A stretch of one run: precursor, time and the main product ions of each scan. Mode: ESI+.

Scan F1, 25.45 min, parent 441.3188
439.329;999 / 422.304;651 / 409.341;741 / 402.246;605 / 397.315;726 / 382.052;787 / 379.017;605 / 370.154;817 / 344.993;802 / 328.991;651
327.279;666 / 327.009;605 / 324.094;832 / 302.238;726 / 269.116;817 / 119.089;711 / 105.115;621 / 91.048;938

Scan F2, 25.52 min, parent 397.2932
395.277;645 / 394.904;323 / 354.972;599 / 353.361;446 / 352.437;999 / 351.320;246 / 339.203;707 / 338.192;553 / 321.205;860 / 311.118;661
307.121;891 / 295.873;277 / 275.199;384 / 266.194;630 / 133.019;200 / 124.997;753 / 98.091;415 / 66.946;261

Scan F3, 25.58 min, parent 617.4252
617.434;543 / 601.395;61 / 491.275;292 / 462.972;70 / 457.323;60 / 447.260;97 / 403.229;120 / 359.200;93 / 335.259;300 / 309.203;63
292.230;243 / 291.234;999 / 273.215;120 / 133.088;72 / 121.062;184 / 119.047;70 / 107.045;63 / 105.074;77

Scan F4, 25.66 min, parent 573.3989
571.348;118 / 448.268;114 / 447.258;589 / 403.232;154 / 359.180;109 / 358.773;103 / 335.260;425 / 317.251;207 / 301.267;106 / 301.136;181
293.233;202 / 292.241;136 / 291.234;999 / 279.162;132 / 273.204;111 / 121.058;121 / 119.080;133 / 105.062;148

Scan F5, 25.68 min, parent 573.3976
447.258;477 / 415.246;68 / 371.207;61 / 359.215;90 / 345.207;58 / 335.256;315 / 317.241;142 / 301.143;74 / 293.225;65 / 292.239;118
291.230;999 / 289.246;67 / 279.165;67 / 133.087;122 / 131.074;65 / 121.067;84 / 119.078;75 / 105.065;87

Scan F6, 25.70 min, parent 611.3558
611.356;999 / 609.346;19

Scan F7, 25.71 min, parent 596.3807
596.384;999 / 594.429;15 / 593.427;54 / 577.411;35 / 576.404;70 / 510.277;48 / 509.271;133 / 347.167;17 / 331.172;24 / 293.238;22

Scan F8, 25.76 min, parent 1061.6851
1061.683;999 / 1059.638;39 / 949.587;27 / 948.597;78 / 836.505;19 / 835.482;13 / 819.502;32 / 818.772;15 / 818.504;67 / 817.501;69
745.518;39 / 717.470;14 / 674.483;22 / 641.408;15 / 576.577;14 / 538.254;18 / 423.315;20 / 127.032;14

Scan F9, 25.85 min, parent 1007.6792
1007.664;197 / 873.545;62 / 676.269;70 / 669.449;64 / 668.435;561 / 667.444;999 / 666.474;219 / 567.412;123 / 556.353;89 / 555.356;165
554.367;191 / 455.325;125 / 454.324;122 / 396.277;70 / 395.273;145 / 342.240;222 / 341.239;450 / 323.230;178

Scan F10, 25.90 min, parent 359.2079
344.768;166 / 342.191;283 / 339.367;466 / 329.932;100 / 329.161;208 / 325.186;308 / 322.227;325 / 305.947;158 / 290.081;275 / 276.013;108
107.055;999 / 106.073;366

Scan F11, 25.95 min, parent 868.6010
855.337;493 / 744.418;493 / 658.165;480 / 637.121;582 / 586.195;430 / 574.269;443 / 563.902;721 / 502.210;480 / 483.217;493 / 469.287;443
452.354;531 / 415.243;557 / 349.255;835 / 299.258;999 / 287.238;544 / 270.081;506 / 261.227;443 / 121.067;557

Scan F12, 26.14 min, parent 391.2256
391.220;999 / 389.260;70 / 357.271;70 / 351.961;91 / 351.138;66 / 337.051;47 / 333.257;40 / 311.129;44 / 309.082;74 / 305.176;66
280.140;81 / 268.137;98 / 261.105;59 / 258.915;95 / 172.132;72 / 142.120;78 / 122.055;79 / 119.048;78

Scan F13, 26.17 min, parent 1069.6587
1069.659;999 / 1052.638;47 / 1051.684;50 / 719.408;61 / 588.303;56 / 566.373;54 / 516.305;52 / 499.295;46 / 498.292;105 / 481.266;112
476.223;62 / 475.218;198 / 411.209;64 / 375.246;45 / 369.268;77 / 360.193;186 / 351.269;95 / 328.191;48

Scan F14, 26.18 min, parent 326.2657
284.086;98 / 273.251;101 / 183.091;99 / 142.078;35 / 139.069;73 / 136.018;89 / 127.163;61 / 122.088;51 / 121.064;999 / 119.089;70
106.023;59 / 105.064;91 / 103.052;431 / 98.977;71 / 95.045;396 / 94.923;37 / 93.064;136 / 91.051;309

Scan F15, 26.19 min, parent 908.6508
895.620;721 / 893.316;721 / 714.216;796 / 696.500;759 / 660.146;980 / 607.201;721 / 463.294;759 / 440.815;721 / 430.906;777 / 419.286;999
417.300;814 / 385.154;888 / 352.253;814 / 344.295;980 / 331.243;888 / 261.212;980 / 147.081;906 / 107.083;943

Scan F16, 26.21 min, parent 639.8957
637.456;46 / 620.435;32 / 333.225;25 / 332.230;157 / 331.224;999 / 106.073;44 / 105.069;491

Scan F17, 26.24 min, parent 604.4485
604.444;999 / 591.336;171 / 588.420;479 / 587.412;446 / 569.396;151 / 461.294;121 / 443.261;211 / 375.244;270 / 335.254;203 / 333.246;140
332.218;223 / 331.228;473 / 315.159;895 / 311.255;166 / 291.233;263 / 273.224;171 / 270.027;176 / 105.072;128

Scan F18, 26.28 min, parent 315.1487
297.263;972 / 297.153;394 / 284.091;999 / 279.328;762 / 266.220;500 / 259.105;710 / 136.061;946

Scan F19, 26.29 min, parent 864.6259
851.823;369 / 851.559;960 / 849.594;853 / 848.601;999 / 732.815;361 / 654.515;392 / 627.263;353 / 575.099;369 / 551.867;323 / 345.326;307
315.157;369 / 305.246;561 / 302.273;307 / 301.281;338 / 299.251;530 / 270.076;330 / 261.209;315 / 133.093;807

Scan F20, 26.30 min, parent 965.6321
965.618;999 / 949.561;185 / 948.613;188 / 686.453;498 / 526.376;226 / 442.268;449 / 423.311;267 / 413.267;207 / 412.297;191 / 395.255;259
395.106;218 / 350.252;261 / 328.174;248 / 315.211;207 / 299.193;384 / 297.217;215 / 282.201;229 / 281.177;446

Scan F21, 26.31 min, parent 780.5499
780.547;999 / 765.543;23 / 764.522;100 / 763.520;132 / 719.510;8 / 623.357;16 / 397.246;8 / 349.277;14 / 309.184;9 / 305.247;42
297.164;8 / 265.155;7 / 262.225;18 / 261.227;29 / 133.082;17 / 121.068;10 / 119.085;8 / 107.045;10

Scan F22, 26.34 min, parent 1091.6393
1091.641;999 / 1083.661;27 / 1074.682;31 / 1030.658;79 / 1029.657;114 / 1028.635;370 / 1027.637;682 / 958.547;43 / 943.591;25 / 942.588;92
819.481;27 / 705.479;25 / 596.306;84 / 420.148;25 / 344.209;24 / 342.180;25 / 318.145;24 / 299.261;27

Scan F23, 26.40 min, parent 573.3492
570.561;39 / 570.429;28 / 478.275;27 / 447.256;29 / 417.236;27 / 373.203;28 / 364.241;32 / 363.246;59 / 362.265;41 / 361.240;138
329.183;56 / 327.184;49 / 313.170;34 / 133.088;27 / 123.067;31 / 107.080;42 / 105.068;999 / 103.057;91

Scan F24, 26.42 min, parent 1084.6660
1084.658;999 / 1069.656;27 / 1066.654;35 / 1065.661;32 / 1062.699;28 / 1061.679;50 / 1039.694;27 / 899.480;24 / 839.480;26 / 817.500;21
719.492;56 / 373.212;23 / 330.191;41 / 329.190;96 / 327.165;23 / 133.087;41 / 106.074;20 / 105.069;246

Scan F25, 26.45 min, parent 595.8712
593.339;37 / 576.412;31 / 495.285;31 / 449.337;31 / 415.266;43 / 411.253;41 / 401.254;32 / 373.221;81 / 356.233;32 / 343.141;34
329.186;36 / 325.276;34 / 269.185;33 / 133.082;32 / 106.072;130 / 105.068;999 / 103.053;91 / 91.052;37

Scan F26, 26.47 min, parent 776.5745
776.573;999 / 764.521;24 / 763.521;283 / 762.544;22 / 761.553;33 / 760.555;128 / 759.547;258 / 719.468;23 / 591.360;32 / 539.426;30
485.302;37 / 377.246;21 / 375.261;76 / 353.236;50 / 309.189;35 / 305.245;48 / 133.091;36 / 107.049;27

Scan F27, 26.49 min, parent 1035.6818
1035.666;296 / 1021.680;71 / 908.606;120 / 686.454;137 / 685.453;706 / 681.497;122 / 680.497;393 / 581.427;179 / 554.362;72 / 469.347;95
468.343;762 / 441.274;396 / 356.264;121 / 355.258;999 / 351.229;108 / 342.203;80 / 337.244;84 / 328.187;161

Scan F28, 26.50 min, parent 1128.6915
1128.687;999 / 1061.693;29 / 887.575;37 / 423.319;34 / 375.231;47 / 373.222;67 / 372.185;38 / 355.205;34 / 353.187;34 / 330.195;50
329.189;334 / 328.180;29 / 327.168;94 / 267.147;30 / 251.151;34 / 133.085;145 / 106.069;112 / 105.068;579

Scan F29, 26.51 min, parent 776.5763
776.572;999 / 763.725;13 / 763.514;67 / 761.548;26 / 760.545;131 / 759.544;191 / 591.365;12 / 485.305;12 / 424.300;22 / 397.251;11
353.217;19 / 331.246;18 / 309.188;34 / 302.296;12 / 301.271;24 / 265.171;11 / 133.090;31 / 121.096;13

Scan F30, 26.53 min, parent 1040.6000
687.444;89 / 686.453;292 / 685.448;668 / 681.496;199 / 680.491;376 / 582.423;91 / 581.429;207 / 572.366;85 / 469.345;254 / 468.342;544
442.273;90 / 441.271;256 / 356.264;284 / 355.260;999 / 329.191;232 / 328.188;109 / 133.083;97 / 105.069;581

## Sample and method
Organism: Bacillus
MS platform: micrOTOF-Q II
Preparation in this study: Cultures in A1 liquid medium extracted with ethyl acetate; reverse phase C18 LC-MS on micrOTOF-Q II, electrospray positive mode.
Extract: ethyl acetate
Medium: A1 liquid medium
Insecticidal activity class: C
Method: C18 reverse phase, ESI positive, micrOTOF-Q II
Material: bacterial culture extract
Setting: marine, Antarctica
Title: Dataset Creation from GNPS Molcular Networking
